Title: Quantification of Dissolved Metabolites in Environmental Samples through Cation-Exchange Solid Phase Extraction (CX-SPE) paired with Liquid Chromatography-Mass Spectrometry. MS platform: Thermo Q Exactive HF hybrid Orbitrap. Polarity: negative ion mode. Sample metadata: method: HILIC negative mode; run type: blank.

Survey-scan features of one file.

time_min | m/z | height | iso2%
2.25 | 210.078 | 1.9e5 | -
2.25 | 133.040 | 1.9e5 | -
2.25 | 183.066 | 1.9e5 | -
2.25 | 146.072 | 1.8e5 | -
2.25 | 230.015 | 1.8e5 | -
2.25 | 244.098 | 1.7e5 | -
2.25 | 184.062 | 1.7e5 | -
2.25 | 240.034 | 1.7e5 | -
2.25 | 211.025 | 1.7e5 | -
2.25 | 89.013 | 1.7e5 | -
2.25 | 141.019 | 1.6e5 | -
2.25 | 200.093 | 1.6e5 | -
2.25 | 167.071 | 1.5e5 | -
2.25 | 222.018 | 1.5e5 | -
2.25 | 201.077 | 1.5e5 | -
2.25 | 197.024 | 1.5e5 | -
2.25 | 137.035 | 1.5e5 | -
2.25 | 174.056 | 1.5e5 | -
2.25 | 139.039 | 1.4e5 | -
2.25 | 111.044 | 1.4e5 | -
2.25 | 166.081 | 1.4e5 | -
2.25 | 277.018 | 1.4e5 | -
2.25 | 113.060 | 1.4e5 | -
2.25 | 134.072 | 1.4e5 | -
2.25 | 135.056 | 1.4e5 | -
2.25 | 194.082 | 1.3e5 | -
2.25 | 125.035 | 1.3e5 | -
2.25 | 216.089 | 1.3e5 | -
2.25 | 211.097 | 1.3e5 | -
2.25 | 215.093 | 1.3e5 | -
2.25 | 254.071 | 1.3e5 | -
2.25 | 250.109 | 1.3e5 | -
2.25 | 167.034 | 1.2e5 | -
2.25 | 248.016 | 1.2e5 | -
2.25 | 119.024 | 1.2e5 | -
2.25 | 245.082 | 1.2e5 | -
2.25 | 173.046 | 1.2e5 | -
2.25 | 197.082 | 1.2e5 | -
2.25 | 223.098 | 1.2e5 | -
2.25 | 242.050 | 1.2e5 | -
2.25 | 153.055 | 1.2e5 | -
2.25 | 152.071 | 1.1e5 | -
2.25 | 146.035 | 1.1e5 | -
2.25 | 222.114 | 1.1e5 | -
2.25 | 189.022 | 1.1e5 | -
2.25 | 263.093 | 1.1e5 | -
2.25 | 165.022 | 1.1e5 | -
2.25 | 225.077 | 1.1e5 | -
2.25 | 230.083 | 1.1e5 | -
2.25 | 248.056 | 1.1e5 | -
2.25 | 186.056 | 1.1e5 | -
2.25 | 177.022 | 1.0e5 | -
2.25 | 209.045 | 1.0e5 | -
2.25 | 271.029 | 1.0e5 | -
2.25 | 240.089 | 1.0e5 | -
2.25 | 208.062 | 1.0e5 | -
2.25 | 209.082 | 1.0e5 | -
2.25 | 176.071 | 1.0e5 | -
2.25 | 76.987 | 1.0e5 | -
2.25 | 291.125 | 1.0e5 | -
2.25 | 291.034 | 9.9e4 | -
2.25 | 276.125 | 9.7e4 | -
2.25 | 208.098 | 9.6e4 | -
2.25 | 211.061 | 9.6e4 | -
2.25 | 217.042 | 9.6e4 | -
2.25 | 252.125 | 9.5e4 | -
2.25 | 188.094 | 9.2e4 | -
2.25 | 265.073 | 9.0e4 | -
2.25 | 246.078 | 7.9e4 | -
2.25 | 248.093 | 7.9e4 | -
2.25 | 179.035 | 7.8e4 | -
2.25 | 210.113 | 7.8e4 | -
2.25 | 124.040 | 7.7e4 | -
2.25 | 96.044 | 7.5e4 | -
2.25 | 109.028 | 6.8e4 | -
2.25 | 239.106 | 6.7e4 | -
2.26 | 437.108 | 3.7e5 | -
2.26 | 226.109 | 3.1e5 | -
2.26 | 186.078 | 3.1e5 | -
2.26 | 206.082 | 2.9e5 | -
2.26 | 215.525 | 2.8e5 | -
2.26 | 192.066 | 2.6e5 | -
2.26 | 205.025 | 2.5e5 | -
2.26 | 127.039 | 2.4e5 | -
2.26 | 187.097 | 2.3e5 | -
2.26 | 149.044 | 2.2e5 | -
2.26 | 189.078 | 2.0e5 | -
2.26 | 180.052 | 1.9e5 | -
2.26 | 275.130 | 1.9e5 | -
2.26 | 234.533 | 1.9e5 | -
2.26 | 208.020 | 1.8e5 | -
2.26 | 295.123 | 1.8e5 | -
2.26 | 181.050 | 1.7e5 | -
2.26 | 303.125 | 1.6e5 | -
2.26 | 238.013 | 1.5e5 | -
2.26 | 280.029 | 1.5e5 | -
2.26 | 236.093 | 1.4e5 | -
2.26 | 241.145 | 1.4e5 | -
2.26 | 289.145 | 1.3e5 | -
2.26 | 185.045 | 1.3e5 | -
2.26 | 69.008 | 1.2e5 | -
2.26 | 347.151 | 1.1e5 | -
2.26 | 184.007 | 1.1e5 | -
2.26 | 168.066 | 1.1e5 | -
2.26 | 235.007 | 1.0e5 | -
2.26 | 148.076 | 9.9e4 | -
2.26 | 317.104 | 9.3e4 | -
2.26 | 305.140 | 9.2e4 | -
2.26 | 315.125 | 9.2e4 | -
2.26 | 172.040 | 9.1e4 | -
2.26 | 331.119 | 8.9e4 | -
2.26 | 345.135 | 8.8e4 | -
2.26 | 319.156 | 8.6e4 | -
2.26 | 203.093 | 8.6e4 | -
2.26 | 218.082 | 8.4e4 | -
2.26 | 264.089 | 8.2e4 | -
2.26 | 113.023 | 7.9e4 | -
2.26 | 242.104 | 7.9e4 | -
2.26 | 301.109 | 7.7e4 | -
2.26 | 184.020 | 7.5e4 | -
2.26 | 134.060 | 6.8e4 | -
2.26 | 226.073 | 6.3e4 | -
2.26 | 319.120 | 6.1e4 | -
2.26 | 280.120 | 6.0e4 | -
2.28 | 170.004 | 3.9e5 | -
2.28 | 214.002 | 3.5e5 | -
2.28 | 238.109 | 2.6e5 | -
2.28 | 272.025 | 1.5e5 | -
2.28 | 231.005 | 1.0e5 | -
2.28 | 146.060 | 9.9e4 | -
2.28 | 170.082 | 8.9e4 | -
2.28 | 225.023 | 8.4e4 | -
2.28 | 128.034 | 6.6e4 | -
2.29 | 129.055 | 2.9e5 | -
2.29 | 98.948 | 1.5e5 | -
2.31 | 117.928 | 8.0e4 | -
2.31 | 61.026 | 5.0e4 | -
2.32 | 169.098 | 3.4e5 | -
2.32 | 106.980 | 9.6e4 | -
2.32 | 61.002 | 8.8e4 | -
2.32 | 61.027 | 6.7e4 | -
2.32 | 421.170 | 5.5e4 | -
2.32 | 268.062 | 5.1e4 | -
2.34 | 87.044 | 3.2e5 | -
2.34 | 117.055 | 2.6e5 | -
2.34 | 174.078 | 1.1e5 | -
2.34 | 110.071 | 8.7e4 | -
2.34 | 334.033 | 7.7e4 | -
2.34 | 151.062 | 6.4e4 | -
2.34 | 237.090 | 4.8e4 | -
2.35 | 203.009 | 8.7e4 | -
2.37 | 110.035 | 4.0e5 | -
2.37 | 66.009 | 4.0e5 | -
2.37 | 65.997 | 3.3e5 | -
2.37 | 124.051 | 3.2e5 | -
2.37 | 186.113 | 3.0e5 | -
2.37 | 175.062 | 2.7e5 | -
2.37 | 177.078 | 2.0e5 | -
2.37 | 162.078 | 2.0e5 | -
2.37 | 108.056 | 2.0e5 | -
2.37 | 149.046 | 1.8e5 | -
2.37 | 355.099 | 1.3e5 | -
2.37 | 190.073 | 1.3e5 | -
2.37 | 160.062 | 1.3e5 | -
2.37 | 202.074 | 1.2e5 | -
2.37 | 161.046 | 1.2e5 | -
2.37 | 160.051 | 1.2e5 | -
2.37 | 143.034 | 1.1e5 | -
2.37 | 109.051 | 9.7e4 | -
2.37 | 152.046 | 9.5e4 | -
2.37 | 225.089 | 8.4e4 | -
2.37 | 98.035 | 8.3e4 | -
2.37 | 140.046 | 7.9e4 | -
2.37 | 164.046 | 7.7e4 | -
2.37 | 158.047 | 7.6e4 | -
2.37 | 420.171 | 7.6e4 | -
2.37 | 156.056 | 7.4e4 | -
2.37 | 158.072 | 7.3e4 | -
2.37 | 120.019 | 7.1e4 | -
2.37 | 188.057 | 7.1e4 | -
2.37 | 227.105 | 6.9e4 | -
2.37 | 191.057 | 6.7e4 | -
2.37 | 137.046 | 6.5e4 | -
2.37 | 146.055 | 5.9e4 | -
2.37 | 123.019 | 5.6e4 | -
2.37 | 176.083 | 5.4e4 | -
2.37 | 212.016 | 5.3e4 | -
2.37 | 230.105 | 5.1e4 | -
2.37 | 169.053 | 5.1e4 | -
2.37 | 149.083 | 5.1e4 | -
2.37 | 170.046 | 5.1e4 | -
2.37 | 88.987 | 4.9e4 | -
2.37 | 138.030 | 4.8e4 | -
2.37 | 243.101 | 4.7e4 | -
2.39 | 314.050 | 6.9e4 | -
2.39 | 191.035 | 6.3e4 | -
2.40 | 213.015 | 2.7e5 | -
2.40 | 254.013 | 2.4e5 | -
2.40 | 214.081 | 1.7e5 | -
2.40 | 227.129 | 1.2e5 | -
2.40 | 217.509 | 1.1e5 | -
2.40 | 164.083 | 9.3e4 | -
2.40 | 227.686 | 5.2e4 | -
2.40 | 99.925 | 4.7e4 | -
2.42 | 211.074 | 5.5e4 | -
2.43 | 125.024 | 4.7e4 | -
2.45 | 61.017 | 1.1e5 | -
2.45 | 133.991 | 8.0e4 | -
2.45 | 378.146 | 6.5e4 | -
2.45 | 212.131 | 4.9e4 | -
2.46 | 171.029 | 1.5e5 | -
2.46 | 137.027 | 6.9e4 | -
2.46 | 61.998 | 6.7e4 | -
2.46 | 99.044 | 6.0e4 | -
2.46 | 162.893 | 4.9e4 | -
2.46 | 126.019 | 4.8e4 | -
2.48 | 151.006 | 3.9e5 | -
2.48 | 139.006 | 3.6e5 | -
2.48 | 241.018 | 2.0e5 | -
2.48 | 312.012 | 6.6e4 | -
2.48 | 163.006 | 5.2e4 | -
2.49 | 168.963 | 8.2e4 | -
2.53 | 359.053 | 4.6e4 | -
2.54 | 173.957 | 7.5e4 | -
2.57 | 242.013 | 8.2e4 | -
2.57 | 170.061 | 7.0e4 | -
2.59 | 286.913 | 5.0e4 | -
2.59 | 174.954 | 4.9e4 | -
2.59 | 212.019 | 4.7e4 | -
2.60 | 194.906 | 2.2e5 | -
2.60 | 156.996 | 2.2e5 | -
2.60 | 186.990 | 1.0e5 | -
2.60 | 122.024 | 6.8e4 | -
2.63 | 146.965 | 6.0e4 | -
2.67 | 144.045 | 9.9e4 | -
2.67 | 154.998 | 7.8e4 | -
2.67 | 136.076 | 4.8e4 | -
2.67 | 215.010 | 4.6e4 | -
2.68 | 111.008 | 4.7e4 | -
2.70 | 215.002 | 1.9e5 | -
2.71 | 135.067 | 1.9e5 | -
2.71 | 90.009 | 1.8e5 | -
2.71 | 190.073 | 1.2e5 | -
2.71 | 174.078 | 1.0e5 | -
2.71 | 148.062 | 8.5e4 | -
2.71 | 191.094 | 8.4e4 | -
2.71 | 104.024 | 8.1e4 | -
2.71 | 187.982 | 7.3e4 | -
2.71 | 199.074 | 5.7e4 | -
2.71 | 115.029 | 5.3e4 | -
2.71 | 221.155 | 5.1e4 | -
2.71 | 230.105 | 5.0e4 | -
2.71 | 243.100 | 4.9e4 | -
2.71 | 155.035 | 4.8e4 | -
2.71 | 149.083 | 4.8e4 | -
2.71 | 169.993 | 4.8e4 | -
2.73 | 163.062 | 4.0e5 | -
2.73 | 136.051 | 3.6e5 | -
2.73 | 133.051 | 3.5e5 | -
2.73 | 82.029 | 3.5e5 | -
2.73 | 124.051 | 2.6e5 | -
2.73 | 111.055 | 2.2e5 | -
2.73 | 177.078 | 2.0e5 | -
2.73 | 108.056 | 1.8e5 | -
2.73 | 123.067 | 1.5e5 | -
2.73 | 116.025 | 1.2e5 | -
2.73 | 135.031 | 7.5e4 | -
2.73 | 94.040 | 6.0e4 | -
2.73 | 152.046 | 5.6e4 | -
2.73 | 76.987 | 5.0e4 | -
2.76 | 181.017 | 5.7e4 | -
2.78 | 79.956 | 2.7e5 | -
2.78 | 154.947 | 2.6e5 | -
2.78 | 272.019 | 1.6e5 | -
2.78 | 208.935 | 1.5e5 | -
2.78 | 152.986 | 9.4e4 | -
2.79 | 188.939 | 7.7e4 | -
2.81 | 232.925 | 6.9e4 | -
2.82 | 158.126 | 5.3e4 | -
2.82 | 235.954 | 4.9e4 | -
2.82 | 61.027 | 4.9e4 | -
2.84 | 139.006 | 3.8e5 | -
2.84 | 226.022 | 7.4e4 | -
2.84 | 210.932 | 5.7e4 | -
2.84 | 153.030 | 5.7e4 | -
2.86 | 167.053 | 1.4e5 | -
2.86 | 337.332 | 6.7e4 | -
2.86 | 136.862 | 5.4e4 | -
2.89 | 132.867 | 2.0e5 | -
2.89 | 339.905 | 1.9e5 | -
2.89 | 134.864 | 1.5e5 | -
2.89 | 169.834 | 1.4e5 | -
2.90 | 125.899 | 1.3e5 | -
2.90 | 167.836 | 1.2e5 | -
2.90 | 158.072 | 5.6e4 | -
2.92 | 123.901 | 3.5e5 | -
2.92 | 214.833 | 5.7e4 | -
2.92 | 226.010 | 4.9e4 | -
2.93 | 61.017 | 1.8e5 | -
2.93 | 171.831 | 7.9e4 | -
2.93 | 251.998 | 6.2e4 | -
2.93 | 230.030 | 6.1e4 | -
2.93 | 110.939 | 5.6e4 | -
2.93 | 227.678 | 4.8e4 | -
2.95 | 270.009 | 1.2e5 | -
2.95 | 61.027 | 7.0e4 | -
2.95 | 348.870 | 5.0e4 | -
2.96 | 241.051 | 1.4e5 | -
2.96 | 227.997 | 8.6e4 | -
2.96 | 346.873 | 6.4e4 | -
2.96 | 280.940 | 5.8e4 | -
2.98 | 147.067 | 2.7e5 | -
2.98 | 93.008 | 2.1e5 | -
2.98 | 108.056 | 1.8e5 | -
2.98 | 175.062 | 1.8e5 | -
2.98 | 122.962 | 9.3e4 | -
2.98 | 190.073 | 8.1e4 | -
2.98 | 97.947 | 7.6e4 | -
2.98 | 210.078 | 7.1e4 | -
2.98 | 84.044 | 6.7e4 | -
2.98 | 84.027 | 6.5e4 | -
2.98 | 123.950 | 5.1e4 | -
2.98 | 212.132 | 5.1e4 | -
3.00 | 61.996 | 4.0e5 | -
3.00 | 151.039 | 3.5e5 | -
3.00 | 81.952 | 1.9e5 | -
3.00 | 140.962 | 1.9e5 | -
3.00 | 528.006 | 1.0e5 | -
3.00 | 61.998 | 8.6e4 | -
3.00 | 140.394 | 8.2e4 | -
3.00 | 538.020 | 8.2e4 | -
3.00 | 139.539 | 7.3e4 | -
3.00 | 527.981 | 7.3e4 | -
3.01 | 302.922 | 3.7e5 | -
3.01 | 227.674 | 7.5e4 | -
3.01 | 127.003 | 7.3e4 | -
3.01 | 211.007 | 6.3e4 | -
3.01 | 225.023 | 4.7e4 | -
3.01 | 143.965 | 4.6e4 | -
3.03 | 167.053 | 1.5e5 | -
3.03 | 214.082 | 1.4e5 | -
3.03 | 136.998 | 8.1e4 | -
3.03 | 119.034 | 6.9e4 | -
3.03 | 166.957 | 6.6e4 | -
3.03 | 61.027 | 6.2e4 | -
3.03 | 313.932 | 5.3e4 | -
3.04 | 139.934 | 9.2e4 | -
3.04 | 125.899 | 9.0e4 | -
3.04 | 169.053 | 8.7e4 | -
3.04 | 229.063 | 8.5e4 | -
3.04 | 61.036 | 7.7e4 | -
3.04 | 217.509 | 7.3e4 | -
3.04 | 227.031 | 7.1e4 | -
3.04 | 173.035 | 5.1e4 | -
3.06 | 164.046 | 7.6e4 | -
3.06 | 224.944 | 5.4e4 | -
3.07 | 163.062 | 4.1e5 | -
3.07 | 123.056 | 3.8e5 | -
3.07 | 147.067 | 3.7e5 | -
3.07 | 150.067 | 3.7e5 | -
3.07 | 110.035 | 3.6e5 | -
3.07 | 186.078 | 3.3e5 | -
3.07 | 122.035 | 3.1e5 | -
3.07 | 66.009 | 2.8e5 | -
3.07 | 124.051 | 2.7e5 | -
3.07 | 138.066 | 2.5e5 | -
3.07 | 96.056 | 2.4e5 | -
3.07 | 177.078 | 2.3e5 | -
3.07 | 144.056 | 2.2e5 | -
3.07 | 90.009 | 2.2e5 | -
3.07 | 146.072 | 2.2e5 | -
3.07 | 173.083 | 2.2e5 | -
3.07 | 108.056 | 2.1e5 | -
3.07 | 162.067 | 2.1e5 | -
3.07 | 172.062 | 2.0e5 | -
3.07 | 175.062 | 2.0e5 | -
3.07 | 123.067 | 1.9e5 | -
3.07 | 93.008 | 1.9e5 | -
3.07 | 116.024 | 1.8e5 | -
3.07 | 189.078 | 1.7e5 | -
3.07 | 198.078 | 1.7e5 | -
3.07 | 67.029 | 1.4e5 | -
3.07 | 119.061 | 1.4e5 | -
3.07 | 161.046 | 1.2e5 | -
3.07 | 160.051 | 1.1e5 | -
3.07 | 89.014 | 1.1e5 | -
3.07 | 104.024 | 1.1e5 | -
3.07 | 174.078 | 1.1e5 | -
3.07 | 202.073 | 1.0e5 | -
3.07 | 146.035 | 9.7e4 | -
3.07 | 148.062 | 9.6e4 | -
3.07 | 203.093 | 8.6e4 | -
3.07 | 158.072 | 8.3e4 | -
3.07 | 158.047 | 7.8e4 | -
3.07 | 228.089 | 6.3e4 | -
3.07 | 152.046 | 5.9e4 | -
3.07 | 125.071 | 5.0e4 | -
3.07 | 84.019 | 5.0e4 | -
3.07 | 122.071 | 4.8e4 | -
3.10 | 201.023 | 2.8e5 | -
